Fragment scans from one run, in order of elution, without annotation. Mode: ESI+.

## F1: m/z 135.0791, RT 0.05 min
Dominant (60-100%) at m/z 93.045; 94.053.
Major (25-60%) at m/z 135.079.
Minor (5-25%) at m/z 84.032.

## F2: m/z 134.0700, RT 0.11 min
Dominant (60-100%) at m/z 93.045; 94.052; 134.071.
Minor (5-25%) at m/z 84.032.

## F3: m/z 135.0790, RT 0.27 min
Dominant (60-100%) at m/z 93.045; 94.053.
Major (25-60%) at m/z 135.079.
Minor (5-25%) at m/z 84.032.

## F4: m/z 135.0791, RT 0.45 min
Dominant (60-100%) at m/z 93.045; 94.053.
Major (25-60%) at m/z 135.079.
Minor (5-25%) at m/z 84.032.

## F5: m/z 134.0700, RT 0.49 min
Dominant (60-100%) at m/z 93.045; 94.052; 134.071.
Minor (5-25%) at m/z 84.032.

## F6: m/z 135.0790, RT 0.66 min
Dominant (60-100%) at m/z 93.045; 94.053.
Major (25-60%) at m/z 135.079.
Minor (5-25%) at m/z 84.032.

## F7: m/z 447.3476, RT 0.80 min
Dominant (60-100%) at m/z 285.075.
Major (25-60%) at m/z 286.079.
Minor (5-25%) at m/z 79.021; 146.045; 206.140; 307.181; 215.093; 330.762; 150.124; 177.053; 152.165.
Trace (0-5%) at m/z 141.039; 83.049.

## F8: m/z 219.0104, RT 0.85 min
Dominant (60-100%) at m/z 159.007.
Major (25-60%) at m/z 150.951; 219.010; 134.956.
Minor (5-25%) at m/z 178.946; 196.957; 61.011; 168.962; 201.000; 152.967; 157.011.
Trace (0-5%) at m/z 189.091.

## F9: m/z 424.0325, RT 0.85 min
Dominant (60-100%) at m/z 273.039; 259.979; 303.049.
Major (25-60%) at m/z 327.051; 150.952; 334.016; 274.043; 304.054; 171.964.
Minor (5-25%) at m/z 299.054; 339.051; 182.973; 228.965; 316.006; 139.038; 351.052; 225.991; 200.985; 258.971; 168.962; 286.968; 332.702; 244.003; 254.995; 238.068; 240.203; 85.029; 217.857.

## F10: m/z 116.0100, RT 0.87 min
Dominant (60-100%) at m/z 86.004.
Major (25-60%) at m/z 62.019; 95.009.
Minor (5-25%) at m/z 76.998; 107.000; 79.021; 56.965; 55.935; 108.995; 72.937; 71.930.
Trace (0-5%) at m/z 74.938; 90.948.

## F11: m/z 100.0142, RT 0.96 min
Dominant (60-100%) at m/z 86.004.
Major (25-60%) at m/z 95.009.
Minor (5-25%) at m/z 76.999; 56.965; 59.061; 63.998; 79.022.
Trace (0-5%) at m/z 88.004.

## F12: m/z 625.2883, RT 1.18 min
Dominant (60-100%) at m/z 239.070; 257.081.
Major (25-60%) at m/z 625.290; 249.111; 163.040; 243.067.
Minor (5-25%) at m/z 211.076; 213.092; 155.049; 295.097; 225.054; 267.102; 215.006; 229.085; 177.055; 553.834; 492.024; 278.867; 199.075; 477.655; 492.810; 401.720.

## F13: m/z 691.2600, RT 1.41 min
Dominant (60-100%) at m/z 323.147.
Major (25-60%) at m/z 391.099.
Minor (5-25%) at m/z 121.065; 255.051; 324.149; 247.209.
Trace (0-5%) at m/z 340.122; 219.205; 197.241; 50.002.

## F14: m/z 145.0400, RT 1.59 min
Dominant (60-100%) at m/z 122.019.
Major (25-60%) at m/z 84.960.
Minor (5-25%) at m/z 121.966; 102.970; 97.008.

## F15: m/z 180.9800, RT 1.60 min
Dominant (60-100%) at m/z 84.960; 121.065.
Major (25-60%) at m/z 159.007; 152.107.
Minor (5-25%) at m/z 102.970; 162.974; 157.011; 61.011; 122.068; 111.968; 120.981; 174.985; 176.981; 116.986; 163.076; 158.978; 153.111; 98.976; 134.997; 157.993.
Trace (0-5%) at m/z 168.066; 93.070.

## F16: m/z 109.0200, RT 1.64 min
Dominant (60-100%) at m/z 86.004.
Major (25-60%) at m/z 95.009; 87.004.
Minor (5-25%) at m/z 76.998; 56.965; 79.021.

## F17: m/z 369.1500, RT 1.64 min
Dominant (60-100%) at m/z 152.057; 190.086.
Major (25-60%) at m/z 320.092; 253.998.
Minor (5-25%) at m/z 352.118; 208.097; 369.146; 177.055; 147.044; 158.964; 334.108; 153.061; 268.013; 226.004; 351.135.
Trace (0-5%) at m/z 210.009; 321.094; 281.081.

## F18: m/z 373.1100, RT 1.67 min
Dominant (60-100%) at m/z 180.984; 84.960.
Major (25-60%) at m/z 162.974; 313.107.
Minor (5-25%) at m/z 336.123; 102.970; 331.118; 175.148; 198.994.

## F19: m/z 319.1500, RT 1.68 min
Dominant (60-100%) at m/z 319.152.
Minor (5-25%) at m/z 189.055; 297.129; 231.104; 180.984; 69.034.
Trace (0-5%) at m/z 153.054; 258.112; 202.050; 190.059; 137.023; 241.911; 237.079; 101.004; 278.333.

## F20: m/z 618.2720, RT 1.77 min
Dominant (60-100%) at m/z 342.170; 311.127.
Major (25-60%) at m/z 296.104.
Minor (5-25%) at m/z 237.091; 279.100; 343.174; 280.109; 312.132.

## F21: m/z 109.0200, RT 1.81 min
Dominant (60-100%) at m/z 86.004.
Major (25-60%) at m/z 87.004; 95.009.
Minor (5-25%) at m/z 76.998; 56.965; 79.021.
Trace (0-5%) at m/z 96.010; 77.999.

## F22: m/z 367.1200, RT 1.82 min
Dominant (60-100%) at m/z 367.115.
Major (25-60%) at m/z 307.059.
Minor (5-25%) at m/z 349.105; 277.049; 190.086.
Trace (0-5%) at m/z 319.060; 249.054; 176.071; 350.106; 289.049; 261.054; 149.060; 325.070.

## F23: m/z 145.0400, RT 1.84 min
Dominant (60-100%) at m/z 122.019.
Major (25-60%) at m/z 84.960.
Minor (5-25%) at m/z 121.966; 102.970; 97.008.

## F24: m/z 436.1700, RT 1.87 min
Dominant (60-100%) at m/z 257.081; 165.055.
Minor (5-25%) at m/z 137.023; 151.039; 85.029; 258.084; 147.044; 239.092; 166.058.
Trace (0-5%) at m/z 97.029.

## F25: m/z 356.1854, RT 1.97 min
Dominant (60-100%) at m/z 356.182; 311.127; 144.081; 58.066.
Major (25-60%) at m/z 296.104; 212.129.
Minor (5-25%) at m/z 237.091; 145.084; 279.101; 313.142; 280.110; 312.131; 213.132.

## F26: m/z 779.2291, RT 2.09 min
Dominant (60-100%) at m/z 469.122.
Minor (5-25%) at m/z 333.094; 470.122; 185.042.

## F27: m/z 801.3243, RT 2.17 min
Dominant (60-100%) at m/z 355.203.
Major (25-60%) at m/z 355.170; 144.081.
Minor (5-25%) at m/z 212.128; 356.211.

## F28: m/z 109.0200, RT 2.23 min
Dominant (60-100%) at m/z 86.004; 87.004.
Major (25-60%) at m/z 95.009.
Minor (5-25%) at m/z 76.998; 56.965; 79.021; 96.010; 77.999.

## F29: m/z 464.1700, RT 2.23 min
Dominant (60-100%) at m/z 262.071.
Minor (5-25%) at m/z 234.076; 301.070; 206.081; 287.054; 302.074.
Trace (0-5%) at m/z 263.075.

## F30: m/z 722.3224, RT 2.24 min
Dominant (60-100%) at m/z 355.202.
Major (25-60%) at m/z 144.081.
Minor (5-25%) at m/z 212.128; 356.205; 368.113; 381.061.
Trace (0-5%) at m/z 309.075; 87.044; 294.052.

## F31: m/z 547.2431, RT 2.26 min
Dominant (60-100%) at m/z 355.202.
Major (25-60%) at m/z 144.081.
Minor (5-25%) at m/z 212.128; 356.207.

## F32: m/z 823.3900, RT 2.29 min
Dominant (60-100%) at m/z 355.202.
Minor (5-25%) at m/z 144.081; 356.206; 212.128.

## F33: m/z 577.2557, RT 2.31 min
Dominant (60-100%) at m/z 355.202.
Major (25-60%) at m/z 144.081.
Minor (5-25%) at m/z 212.128; 356.205.

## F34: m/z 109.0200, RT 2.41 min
Dominant (60-100%) at m/z 86.004; 87.004.
Major (25-60%) at m/z 95.009.
Minor (5-25%) at m/z 76.998; 56.965; 79.022; 77.999; 96.010.

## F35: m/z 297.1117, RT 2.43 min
Dominant (60-100%) at m/z 192.054; 246.101.
Major (25-60%) at m/z 292.106; 210.065; 274.096; 264.112.
Minor (5-25%) at m/z 174.044; 56.965; 156.033; 224.077.
Trace (0-5%) at m/z 293.111; 170.029.

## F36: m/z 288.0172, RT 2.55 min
Dominant (60-100%) at m/z 265.002; 283.012.
Major (25-60%) at m/z 213.007; 259.060; 221.012; 231.018.
Minor (5-25%) at m/z 194.997; 260.063; 56.965; 239.023; 246.991; 266.005; 273.101; 81.070.
Trace (0-5%) at m/z 107.086.

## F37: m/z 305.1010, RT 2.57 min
Dominant (60-100%) at m/z 203.034.
Major (25-60%) at m/z 305.101.
Minor (5-25%) at m/z 265.001; 88.076; 283.012.
Trace (0-5%) at m/z 204.038; 59.050.

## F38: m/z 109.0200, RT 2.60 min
Dominant (60-100%) at m/z 86.004; 87.004.
Major (25-60%) at m/z 95.009.
Minor (5-25%) at m/z 76.998; 56.965; 79.021; 96.010; 77.999.

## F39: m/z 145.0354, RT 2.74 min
Dominant (60-100%) at m/z 122.019.
Major (25-60%) at m/z 84.960.
Minor (5-25%) at m/z 121.966; 102.970; 97.008.

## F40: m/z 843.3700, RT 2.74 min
Dominant (60-100%) at m/z 433.183; 301.141.
Minor (5-25%) at m/z 183.117; 434.188; 201.128; 302.143; 229.123.

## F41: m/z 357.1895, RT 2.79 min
Dominant (60-100%) at m/z 357.189; 192.102.
Major (25-60%) at m/z 178.086.
Minor (5-25%) at m/z 193.105; 151.076; 165.091; 179.090; 190.086; 191.094; 179.107.
Trace (0-5%) at m/z 152.079; 166.094; 270.087; 341.162.

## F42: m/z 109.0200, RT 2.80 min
Dominant (60-100%) at m/z 86.004; 87.004.
Major (25-60%) at m/z 95.009.
Minor (5-25%) at m/z 76.998; 56.965; 96.010; 79.021; 77.999.

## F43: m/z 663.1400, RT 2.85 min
Dominant (60-100%) at m/z 347.095.
Major (25-60%) at m/z 455.175.
Minor (5-25%) at m/z 158.996; 617.228; 453.197; 663.147; 473.184; 348.099; 98.975; 338.039.
Trace (0-5%) at m/z 185.043.

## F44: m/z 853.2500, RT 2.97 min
Dominant (60-100%) at m/z 352.118.
Minor (5-25%) at m/z 370.129; 353.122; 321.074.

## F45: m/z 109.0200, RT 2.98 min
Dominant (60-100%) at m/z 86.004; 87.004.
Major (25-60%) at m/z 95.009.
Minor (5-25%) at m/z 76.998; 56.965; 77.999; 96.010; 79.022.

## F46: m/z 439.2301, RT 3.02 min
Dominant (60-100%) at m/z 439.231.
Major (25-60%) at m/z 399.133.
Minor (5-25%) at m/z 261.183; 152.032; 371.137.
Trace (0-5%) at m/z 73.029; 123.959; 264.858; 136.175; 69.992; 78.917; 56.081; 68.955; 50.959.

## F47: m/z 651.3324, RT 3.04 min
Dominant (60-100%) at m/z 337.162.
Minor (5-25%) at m/z 356.186; 192.102; 147.045.
Trace (0-5%) at m/z 357.189.

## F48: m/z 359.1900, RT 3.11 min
Dominant (60-100%) at m/z 193.105; 194.108; 192.102.
Major (25-60%) at m/z 359.195.
Minor (5-25%) at m/z 166.095; 165.091; 167.097; 195.110.
Trace (0-5%) at m/z 150.068.

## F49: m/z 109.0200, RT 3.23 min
Dominant (60-100%) at m/z 87.004; 86.004.
Major (25-60%) at m/z 95.009.
Minor (5-25%) at m/z 76.998; 96.010; 56.965; 77.999; 79.022.

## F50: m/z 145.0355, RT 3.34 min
Dominant (60-100%) at m/z 122.019.
Major (25-60%) at m/z 84.960.
Minor (5-25%) at m/z 121.966; 97.008; 102.970.

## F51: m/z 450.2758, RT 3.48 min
Dominant (60-100%) at m/z 450.275.
Minor (5-25%) at m/z 178.123; 280.083.
Trace (0-5%) at m/z 268.046; 405.252; 422.281; 222.042; 147.044; 141.964; 335.855; 208.021; 98.099; 135.996.

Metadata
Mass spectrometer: Q-Exactive plus
Preparation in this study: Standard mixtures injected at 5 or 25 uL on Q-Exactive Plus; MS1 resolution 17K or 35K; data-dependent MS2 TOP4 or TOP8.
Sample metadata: method: MS1 resolution 17K, TOP8; material: NIH standard mixture; run type: standard; dose: concentration level 1
Study: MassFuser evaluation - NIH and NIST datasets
